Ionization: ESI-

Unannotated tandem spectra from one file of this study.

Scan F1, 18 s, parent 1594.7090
126.904: 100

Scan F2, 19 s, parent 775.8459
126.904: 100

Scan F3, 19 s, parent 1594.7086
126.904: 100

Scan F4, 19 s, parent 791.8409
126.904: 100

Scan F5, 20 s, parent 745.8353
126.904: 100

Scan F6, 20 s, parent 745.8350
126.904: 100
304.304: 3

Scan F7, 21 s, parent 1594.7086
126.904: 100

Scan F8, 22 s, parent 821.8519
126.904: 100

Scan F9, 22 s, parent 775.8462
126.904: 100

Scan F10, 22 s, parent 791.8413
126.904: 100

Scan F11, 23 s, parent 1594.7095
126.904: 100

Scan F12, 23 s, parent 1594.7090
126.904: 100
